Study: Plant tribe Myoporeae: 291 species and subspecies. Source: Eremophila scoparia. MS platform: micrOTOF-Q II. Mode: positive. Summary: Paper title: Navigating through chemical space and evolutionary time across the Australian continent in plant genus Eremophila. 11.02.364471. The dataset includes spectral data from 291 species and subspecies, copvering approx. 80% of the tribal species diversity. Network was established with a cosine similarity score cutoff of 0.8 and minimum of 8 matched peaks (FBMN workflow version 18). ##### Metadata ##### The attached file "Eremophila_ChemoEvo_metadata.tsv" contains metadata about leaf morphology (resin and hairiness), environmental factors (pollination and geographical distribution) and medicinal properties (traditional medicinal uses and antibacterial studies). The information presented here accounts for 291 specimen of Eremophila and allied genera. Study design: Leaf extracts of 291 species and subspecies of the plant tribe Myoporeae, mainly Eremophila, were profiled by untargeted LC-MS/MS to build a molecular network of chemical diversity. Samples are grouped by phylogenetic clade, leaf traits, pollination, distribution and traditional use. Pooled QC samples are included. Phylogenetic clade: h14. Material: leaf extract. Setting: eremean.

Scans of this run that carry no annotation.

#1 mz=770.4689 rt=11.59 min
peak_mz: 143.080, 242.301, 279.206, 281.190, 299.199, 300.197, 341.210, 342.215, 359.219, 360.213, 394.258, 394.450, 395.274
abundance: 41, 46, 51, 179, 366, 94, 406, 109, 999, 151, 797, 56, 149

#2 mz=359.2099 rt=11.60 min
peak_mz: 157.063, 159.076, 161.095, 171.080, 173.095, 177.093, 185.096, 187.111, 189.087, 191.108, 197.097, 199.111, 201.128, 211.111, 213.128, 214.131, 225.128, 226.130, 238.134, 239.141, 240.145, 243.137, 252.151, 253.155, 281.190, 282.192, 283.195, 299.200
abundance: 33, 51, 65, 66, 68, 70, 65, 62, 48, 97, 62, 76, 37, 113, 231, 50, 387, 94, 39, 240, 51, 89, 39, 101, 999, 253, 50, 50

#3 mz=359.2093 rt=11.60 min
peak_mz: 81.069, 147.081, 159.079, 161.093, 171.082, 173.096, 177.091, 185.095, 187.114, 189.094, 191.106, 197.095, 199.111, 201.125, 211.110, 213.126, 214.130, 225.127, 226.132, 227.141, 239.141, 240.146, 243.136, 244.143, 253.156, 281.188, 282.189, 299.202
abundance: 57, 45, 37, 89, 69, 67, 81, 32, 39, 36, 61, 47, 81, 38, 99, 175, 35, 292, 70, 45, 246, 60, 86, 31, 99, 999, 211, 55

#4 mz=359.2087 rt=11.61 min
peak_mz: 81.067, 109.103, 145.064, 147.080, 157.061, 161.098, 171.080, 173.100, 177.089, 185.094, 187.111, 189.088, 191.105, 197.095, 199.110, 201.123, 211.112, 213.128, 225.127, 226.128, 239.140, 240.146, 243.136, 253.156, 269.188, 281.188, 282.194, 299.208
abundance: 58, 36, 34, 35, 38, 55, 52, 56, 55, 42, 45, 38, 53, 48, 71, 46, 128, 173, 345, 52, 189, 44, 81, 83, 45, 999, 205, 42

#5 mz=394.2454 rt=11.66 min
peak_mz: 109.103, 145.065, 157.070, 159.080, 161.102, 171.077, 173.094, 177.094, 189.097, 191.104, 199.109, 201.090, 201.137, 211.111, 213.124, 225.125, 226.136, 227.153, 239.146, 240.152, 243.140, 253.160, 269.180, 281.190, 282.191, 287.124, 297.171, 299.203
abundance: 50, 41, 45, 59, 70, 66, 58, 109, 79, 108, 112, 46, 44, 150, 232, 313, 95, 41, 215, 50, 86, 92, 56, 999, 280, 35, 47, 106

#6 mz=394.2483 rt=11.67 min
peak_mz: 69.066, 95.088, 109.100, 159.078, 161.092, 171.078, 173.099, 177.090, 187.109, 189.093, 191.107, 199.115, 201.120, 211.110, 213.124, 214.134, 225.126, 226.135, 227.141, 239.144, 243.136, 253.155, 269.195, 281.188, 282.192, 287.115, 299.202, 300.197
abundance: 45, 35, 57, 60, 41, 64, 79, 92, 51, 72, 67, 55, 57, 172, 143, 39, 349, 101, 36, 204, 120, 92, 72, 999, 166, 36, 80, 60

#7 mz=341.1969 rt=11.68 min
peak_mz: 157.057, 183.082, 197.093, 211.111, 225.124, 226.140, 238.134, 239.143, 240.149, 252.155, 253.153, 281.189, 282.191, 299.202
abundance: 31, 50, 33, 147, 109, 42, 48, 244, 33, 34, 67, 999, 222, 35

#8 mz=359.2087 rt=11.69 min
peak_mz: 81.070, 109.100, 145.064, 147.081, 157.066, 159.081, 161.096, 171.079, 173.098, 177.091, 187.110, 189.092, 191.105, 197.097, 199.113, 211.111, 212.118, 213.127, 214.132, 225.126, 226.130, 239.141, 243.136, 252.156, 253.159, 281.189, 282.192, 299.199
abundance: 79, 91, 84, 68, 95, 106, 118, 128, 83, 96, 83, 68, 102, 53, 118, 138, 60, 370, 67, 483, 112, 294, 189, 59, 106, 999, 218, 56

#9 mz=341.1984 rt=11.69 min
peak_mz: 211.112, 212.113, 225.125, 238.141, 239.141, 240.144, 253.155, 281.189, 282.193
abundance: 137, 43, 54, 52, 180, 54, 91, 999, 214

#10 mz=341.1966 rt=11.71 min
peak_mz: 157.061, 197.096, 197.118, 211.109, 213.123, 225.124, 239.140, 240.143, 253.161, 281.188, 282.195, 283.189
abundance: 49, 38, 41, 131, 49, 114, 225, 45, 63, 999, 187, 36

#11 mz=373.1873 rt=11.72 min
peak_mz: 69.068, 81.068, 109.102, 145.068, 157.062, 159.079, 171.085, 177.051, 185.096, 189.050, 191.072, 197.106, 199.109, 201.052, 203.069, 204.073, 205.077, 213.127, 214.134, 215.071, 239.104, 243.104, 245.108, 257.115, 258.122, 271.128, 295.163, 313.177
abundance: 131, 100, 154, 82, 115, 375, 105, 118, 81, 110, 135, 86, 166, 245, 317, 104, 79, 367, 88, 130, 357, 179, 115, 999, 157, 130, 112, 112

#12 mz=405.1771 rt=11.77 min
peak_mz: 95.085, 183.080, 199.086, 201.094, 202.066, 203.069, 215.066, 217.090, 227.062, 227.105, 228.072, 229.088, 230.092, 242.096, 255.102, 258.129, 259.127, 267.149, 268.127, 270.130, 271.125, 310.153, 311.160, 313.140, 314.145, 328.166, 345.169, 346.176
abundance: 63, 67, 65, 121, 64, 257, 120, 73, 90, 75, 66, 568, 443, 73, 123, 480, 151, 66, 65, 126, 64, 129, 280, 999, 203, 131, 700, 147

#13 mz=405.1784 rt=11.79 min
peak_mz: 201.095, 203.069, 204.073, 227.072, 229.085, 230.097, 231.097, 242.109, 243.103, 246.092, 255.098, 258.122, 259.120, 267.103, 267.161, 269.116, 282.154, 285.111, 285.155, 290.103, 310.158, 311.157, 313.141, 314.144, 328.171, 345.167, 345.273, 346.175
abundance: 87, 279, 41, 39, 518, 193, 48, 45, 67, 34, 107, 382, 37, 39, 41, 60, 36, 44, 39, 35, 88, 187, 999, 275, 50, 400, 45, 134

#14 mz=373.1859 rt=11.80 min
peak_mz: 81.069, 109.101, 123.118, 157.060, 159.079, 171.081, 177.047, 183.081, 185.091, 189.051, 191.072, 197.092, 201.057, 203.068, 211.113, 213.127, 215.067, 225.092, 225.125, 227.103, 231.099, 239.104, 243.104, 253.131, 257.115, 258.119, 295.164, 313.178
abundance: 267, 175, 197, 148, 413, 222, 106, 104, 124, 130, 152, 140, 137, 389, 164, 413, 207, 187, 257, 114, 137, 424, 109, 113, 999, 206, 164, 306

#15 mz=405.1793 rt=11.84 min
peak_mz: 99.085, 185.136, 201.090, 202.086, 203.073, 204.074, 215.075, 228.108, 229.084, 230.091, 231.102, 242.094, 243.101, 244.122, 255.100, 258.124, 259.128, 269.118, 270.123, 287.131, 310.155, 311.163, 313.140, 314.141, 328.163, 345.168, 346.176, 347.164
abundance: 39, 43, 71, 38, 196, 50, 60, 51, 599, 338, 47, 69, 107, 50, 55, 674, 114, 38, 107, 49, 131, 149, 999, 160, 91, 419, 92, 39

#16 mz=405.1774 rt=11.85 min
peak_mz: 81.070, 201.097, 203.069, 204.073, 227.096, 228.078, 228.115, 229.086, 230.091, 231.099, 242.096, 243.098, 255.100, 258.125, 259.129, 269.120, 287.127, 293.175, 295.135, 310.157, 311.160, 312.159, 313.140, 314.147, 328.172, 345.169, 346.170, 347.175
abundance: 58, 145, 312, 88, 56, 93, 61, 568, 476, 86, 108, 125, 63, 697, 107, 86, 68, 56, 55, 92, 247, 103, 999, 211, 71, 534, 145, 56

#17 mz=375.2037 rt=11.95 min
peak_mz: 95.093, 171.080, 181.126, 187.075, 199.108, 209.096, 211.110, 213.093, 215.071, 223.119, 227.104, 228.121, 229.122, 230.121, 231.129, 239.107, 241.128, 243.127, 255.140, 257.107, 295.174, 297.181, 298.194, 315.189
abundance: 54, 50, 69, 60, 58, 50, 67, 74, 54, 50, 455, 80, 999, 163, 50, 94, 76, 55, 92, 101, 57, 329, 71, 51

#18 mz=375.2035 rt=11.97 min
peak_mz: 69.041, 181.091, 187.073, 197.093, 199.107, 203.066, 213.091, 215.108, 216.104, 227.107, 228.109, 229.122, 230.126, 241.124, 243.123, 255.139, 258.123, 273.182, 287.138, 295.211, 296.173, 297.183, 298.184, 315.190
abundance: 33, 42, 57, 36, 36, 40, 57, 35, 36, 419, 49, 999, 274, 45, 36, 32, 32, 33, 32, 37, 45, 213, 50, 79

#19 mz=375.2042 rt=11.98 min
peak_mz: 95.082, 211.109, 214.093, 215.105, 227.106, 228.108, 229.122, 230.125, 241.130, 242.130, 295.181, 297.186, 315.191
abundance: 71, 36, 42, 33, 322, 55, 999, 171, 41, 31, 35, 180, 85

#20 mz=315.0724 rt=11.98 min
peak_mz: 76.006, 168.007, 185.103, 187.071, 229.119, 230.123, 300.062, 301.064, 302.060
abundance: 32, 39, 35, 43, 221, 72, 999, 195, 42

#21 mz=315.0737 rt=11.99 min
peak_mz: 168.003, 229.123, 300.062, 301.064, 302.064
abundance: 60, 103, 999, 136, 35

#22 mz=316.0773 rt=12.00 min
peak_mz: 229.120, 229.152, 300.062, 301.067, 302.073
abundance: 71, 60, 999, 142, 32

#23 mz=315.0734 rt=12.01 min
peak_mz: 168.006, 300.062, 301.064
abundance: 41, 999, 146

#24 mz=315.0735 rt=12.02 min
peak_mz: 168.005, 300.062, 301.065
abundance: 39, 999, 156

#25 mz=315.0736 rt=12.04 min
peak_mz: 168.003, 300.062, 301.065
abundance: 39, 999, 157

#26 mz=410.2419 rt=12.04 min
peak_mz: 83.084, 171.081, 177.091, 185.100, 187.110, 191.107, 192.106, 197.093, 199.101, 201.126, 211.109, 213.128, 215.105, 225.126, 226.130, 227.141, 229.125, 229.159, 239.140, 240.143, 243.137, 257.154, 269.189, 281.188, 282.188, 299.208, 341.211, 368.804
abundance: 54, 85, 87, 101, 141, 96, 58, 162, 74, 52, 70, 399, 82, 694, 140, 85, 78, 125, 272, 147, 112, 52, 262, 999, 228, 100, 113, 55

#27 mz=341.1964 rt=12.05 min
peak_mz: 100.988, 211.097, 225.123, 239.141, 240.136, 281.188, 282.194, 299.199
abundance: 49, 45, 74, 137, 70, 999, 291, 163

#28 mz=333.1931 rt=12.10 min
peak_mz: 107.085, 109.102, 159.076, 171.078, 171.114, 175.078, 185.095, 187.109, 199.111, 201.125, 203.070, 213.122, 225.119, 226.130, 227.143, 228.148, 231.101, 232.107, 241.193, 257.120, 257.185, 258.120, 259.200, 269.185, 270.201, 315.192, 316.188, 333.196
abundance: 89, 122, 104, 209, 69, 68, 99, 70, 103, 142, 187, 158, 70, 107, 999, 150, 254, 117, 165, 72, 186, 71, 119, 267, 70, 439, 94, 144

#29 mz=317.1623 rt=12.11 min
peak_mz: 168.003, 173.095, 185.094, 187.111, 197.093, 211.111, 227.141, 229.156, 239.142, 257.152, 300.061, 301.065, 302.068, 315.085
abundance: 58, 33, 35, 44, 54, 71, 32, 162, 156, 93, 999, 492, 71, 362

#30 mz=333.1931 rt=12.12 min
peak_mz: 67.052, 108.092, 109.100, 143.088, 157.103, 159.080, 171.081, 185.091, 185.125, 205.083, 211.144, 213.085, 213.129, 225.120, 227.142, 228.143, 229.115, 231.097, 232.101, 241.195, 257.141, 257.188, 259.211, 269.189, 287.202, 297.180, 315.193, 316.202
abundance: 64, 94, 74, 68, 62, 156, 127, 74, 93, 114, 62, 73, 99, 115, 999, 220, 73, 138, 113, 179, 60, 152, 60, 226, 114, 121, 441, 105

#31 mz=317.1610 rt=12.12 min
peak_mz: 168.007, 173.092, 187.110, 197.095, 211.111, 227.144, 229.155, 239.142, 240.146, 257.153, 300.062, 301.065, 302.067, 315.086
abundance: 39, 35, 63, 38, 81, 42, 168, 163, 46, 134, 999, 506, 82, 355

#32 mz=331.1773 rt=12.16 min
peak_mz: 107.084, 109.103, 157.065, 159.080, 171.080, 184.086, 198.098, 201.051, 203.071, 211.113, 213.126, 214.128, 215.066, 225.125, 227.141, 228.142, 229.120, 231.101, 239.107, 241.191, 251.182, 257.115, 258.121, 269.189, 275.126, 276.128, 297.187, 315.195
abundance: 115, 128, 101, 235, 375, 73, 74, 89, 172, 119, 619, 103, 192, 114, 527, 86, 116, 146, 418, 74, 73, 999, 258, 138, 432, 80, 73, 202

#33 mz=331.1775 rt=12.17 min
peak_mz: 157.065, 159.078, 171.079, 172.082, 185.095, 185.136, 201.056, 203.065, 205.084, 211.109, 213.127, 214.129, 215.074, 215.120, 227.145, 229.086, 231.109, 239.105, 240.107, 257.116, 258.119, 269.188, 275.126, 276.131, 313.172, 315.192
abundance: 83, 72, 217, 39, 61, 48, 38, 42, 33, 75, 559, 101, 104, 30, 123, 33, 59, 326, 47, 999, 213, 46, 412, 85, 55, 59

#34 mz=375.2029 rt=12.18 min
peak_mz: 125.094, 159.078, 173.094, 185.094, 197.094, 199.113, 200.115, 201.126, 211.112, 212.113, 213.127, 225.128, 227.110, 229.122, 237.133, 239.144, 241.125, 253.155, 255.175, 256.174, 267.179, 270.189, 279.171, 281.189, 282.194, 297.183, 298.191, 315.195
abundance: 239, 170, 104, 143, 134, 158, 140, 115, 179, 96, 189, 287, 200, 543, 96, 350, 262, 117, 400, 134, 103, 120, 114, 999, 287, 109, 251, 168

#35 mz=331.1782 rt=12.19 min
peak_mz: 109.100, 157.064, 159.079, 171.079, 172.083, 185.098, 201.054, 211.108, 213.126, 214.130, 215.068, 227.143, 229.087, 239.106, 240.110, 257.116, 258.119, 275.128, 276.129
abundance: 31, 69, 52, 198, 46, 42, 36, 82, 635, 137, 145, 55, 37, 360, 59, 999, 201, 499, 73

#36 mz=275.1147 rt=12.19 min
peak_mz: 143.087, 147.044, 157.064, 158.066, 159.082, 171.081, 172.087, 181.108, 183.077, 184.085, 185.094, 187.129, 193.097, 195.113, 197.060, 198.104, 201.062, 211.111, 212.137, 213.127, 214.141, 215.073, 216.100, 223.125, 239.105, 240.112, 257.118, 258.117
abundance: 84, 175, 356, 153, 63, 999, 213, 63, 71, 184, 193, 53, 165, 80, 55, 192, 137, 336, 86, 491, 67, 314, 56, 78, 642, 64, 141, 63

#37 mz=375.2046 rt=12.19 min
peak_mz: 125.096, 171.080, 185.096, 186.105, 199.107, 200.109, 211.111, 212.120, 213.125, 214.151, 225.128, 227.112, 229.124, 230.127, 239.140, 240.143, 241.123, 253.153, 255.174, 256.174, 259.130, 270.197, 280.179, 281.188, 282.191, 297.184, 298.194, 315.195
abundance: 244, 230, 111, 108, 270, 146, 259, 180, 217, 105, 320, 111, 310, 112, 225, 182, 259, 165, 514, 166, 104, 115, 141, 999, 180, 126, 193, 184

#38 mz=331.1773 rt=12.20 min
peak_mz: 157.065, 171.080, 185.092, 201.053, 211.110, 213.127, 214.128, 215.070, 239.106, 240.111, 257.116, 258.121, 275.127, 276.129
abundance: 65, 174, 44, 41, 79, 550, 81, 108, 295, 32, 999, 168, 410, 87

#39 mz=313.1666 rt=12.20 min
peak_mz: 81.069, 83.048, 168.003, 193.098, 211.111, 212.135, 213.123, 225.126, 227.107, 239.128, 241.158, 250.166, 252.141, 253.119, 255.143, 267.171, 295.165, 296.172, 300.063, 301.063
abundance: 31, 136, 49, 47, 97, 32, 47, 76, 37, 44, 39, 31, 37, 67, 65, 97, 196, 52, 999, 57

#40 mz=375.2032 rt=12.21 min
peak_mz: 109.100, 125.094, 185.094, 186.100, 199.109, 200.116, 205.084, 211.112, 213.130, 225.126, 227.102, 227.140, 229.122, 230.127, 239.143, 240.155, 241.122, 242.131, 253.150, 255.173, 256.172, 270.183, 279.171, 281.190, 282.194, 297.184, 298.195, 315.189
abundance: 161, 247, 146, 142, 260, 138, 150, 256, 246, 567, 148, 261, 378, 143, 382, 164, 284, 137, 150, 578, 184, 153, 146, 999, 278, 142, 315, 195

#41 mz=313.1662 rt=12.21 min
peak_mz: 83.049, 145.067, 147.077, 159.077, 193.096, 211.110, 212.112, 213.125, 225.128, 229.120, 239.109, 253.125, 255.168, 267.171, 271.129, 277.156, 280.151, 283.195, 295.169, 296.174, 298.200, 300.061, 301.065
abundance: 111, 33, 31, 38, 36, 157, 59, 50, 66, 45, 65, 72, 72, 121, 57, 34, 43, 36, 159, 65, 37, 999, 61

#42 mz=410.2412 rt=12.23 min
peak_mz: 109.097, 125.094, 147.080, 159.079, 161.094, 171.082, 177.091, 185.093, 187.108, 191.108, 199.109, 200.114, 201.127, 211.112, 213.126, 214.130, 215.140, 225.130, 227.146, 228.143, 239.143, 253.157, 255.178, 270.202, 280.185, 281.188, 282.190, 298.196
abundance: 118, 133, 105, 168, 112, 179, 479, 212, 140, 142, 117, 112, 231, 210, 316, 116, 127, 267, 274, 112, 308, 130, 368, 147, 115, 999, 247, 265

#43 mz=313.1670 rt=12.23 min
peak_mz: 81.068, 83.049, 97.064, 107.049, 168.006, 171.076, 193.101, 195.080, 199.132, 211.113, 212.122, 213.089, 213.123, 217.098, 223.109, 225.119, 227.137, 253.121, 255.136, 267.167, 268.172, 271.135, 277.156, 281.191, 295.165, 296.170, 300.061, 301.061
abundance: 41, 187, 56, 51, 39, 57, 47, 56, 51, 251, 36, 39, 70, 35, 35, 69, 42, 105, 156, 135, 43, 39, 74, 61, 224, 36, 999, 58

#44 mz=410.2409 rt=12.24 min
peak_mz: 125.096, 159.076, 161.093, 171.079, 173.096, 177.090, 185.093, 186.098, 199.112, 201.127, 211.114, 213.127, 214.136, 225.125, 227.141, 229.114, 239.142, 240.145, 241.133, 253.154, 255.175, 270.163, 281.188, 282.194, 298.189, 299.197, 315.191, 333.202
abundance: 120, 221, 94, 128, 89, 626, 140, 100, 89, 134, 196, 234, 95, 242, 205, 93, 197, 148, 91, 127, 251, 84, 999, 287, 218, 136, 86, 86

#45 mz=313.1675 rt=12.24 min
peak_mz: 81.068, 83.047, 157.062, 168.016, 171.077, 192.098, 193.110, 197.093, 199.110, 211.112, 212.116, 213.126, 225.127, 227.147, 236.154, 239.119, 241.119, 253.115, 255.131, 255.166, 267.166, 277.159, 283.206, 295.169, 296.160, 296.218, 300.060, 301.059
abundance: 33, 196, 33, 31, 41, 42, 30, 34, 49, 94, 41, 70, 66, 35, 32, 61, 41, 119, 85, 117, 81, 32, 39, 163, 41, 47, 999, 69

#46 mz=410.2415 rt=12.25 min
peak_mz: 125.094, 147.079, 157.062, 159.082, 161.091, 171.080, 173.096, 177.091, 185.097, 187.117, 191.103, 199.109, 201.125, 211.108, 212.111, 213.126, 214.131, 215.144, 225.124, 227.141, 239.145, 240.146, 255.173, 270.183, 281.191, 282.193, 298.192, 315.192
abundance: 157, 130, 117, 189, 102, 124, 106, 738, 200, 114, 182, 246, 139, 273, 113, 312, 105, 115, 295, 323, 293, 156, 280, 112, 999, 368, 257, 178

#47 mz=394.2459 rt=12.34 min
peak_mz: 71.047, 128.124, 145.099, 159.079, 159.116, 161.097, 173.091, 175.113, 177.085, 189.121, 197.098, 211.111, 213.121, 215.143, 241.158, 242.166, 243.152, 269.181, 270.191, 271.209, 281.191, 282.190, 299.200, 300.200, 317.221, 376.253
abundance: 63, 53, 92, 87, 55, 65, 158, 198, 48, 47, 77, 71, 70, 58, 240, 58, 67, 62, 46, 46, 239, 53, 999, 135, 46, 61

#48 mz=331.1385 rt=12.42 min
peak_mz: 79.053, 81.071, 105.069, 107.084, 109.101, 157.097, 159.076, 171.078, 185.097, 187.074, 199.116, 201.084, 205.088, 213.118, 215.070, 217.081, 227.137, 229.086, 231.099, 232.104, 239.107, 245.115, 253.120, 257.118, 258.119, 259.129, 271.130, 313.174
abundance: 189, 258, 173, 366, 290, 163, 240, 233, 329, 335, 160, 266, 205, 261, 228, 156, 172, 331, 999, 195, 230, 150, 461, 366, 159, 197, 392, 206

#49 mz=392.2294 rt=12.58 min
peak_mz: 159.078, 173.098, 175.110, 185.090, 187.113, 195.114, 197.092, 199.111, 213.134, 223.108, 224.125, 225.125, 237.124, 238.127, 239.143, 241.157, 251.140, 257.151, 261.167, 269.190, 279.171, 280.177, 281.195, 297.183, 298.184, 299.200, 300.191, 331.192
abundance: 142, 109, 264, 126, 102, 80, 84, 88, 180, 245, 78, 147, 302, 79, 303, 380, 151, 141, 90, 582, 999, 107, 345, 190, 106, 675, 99, 136

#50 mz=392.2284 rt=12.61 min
peak_mz: 173.093, 175.112, 187.124, 197.096, 199.111, 201.124, 209.133, 213.128, 223.110, 223.154, 224.134, 225.125, 229.121, 236.112, 237.127, 239.144, 241.172, 242.227, 250.139, 251.145, 253.152, 269.141, 269.193, 279.172, 280.182, 281.190, 297.179, 299.197
abundance: 170, 219, 66, 87, 88, 92, 79, 120, 240, 74, 93, 65, 92, 78, 373, 239, 95, 67, 136, 146, 69, 92, 336, 999, 153, 285, 306, 385

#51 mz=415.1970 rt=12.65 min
peak_mz: 123.117, 159.076, 169.092, 191.078, 201.054, 201.950, 203.069, 211.107, 213.126, 239.103, 243.110, 244.106, 253.118, 254.142, 257.116, 258.122, 269.207, 275.121, 285.143, 295.173, 299.135, 313.182, 317.139, 318.151, 355.190
abundance: 56, 56, 39, 37, 39, 35, 96, 46, 222, 204, 56, 39, 47, 41, 999, 171, 61, 51, 51, 79, 46, 153, 269, 89, 89
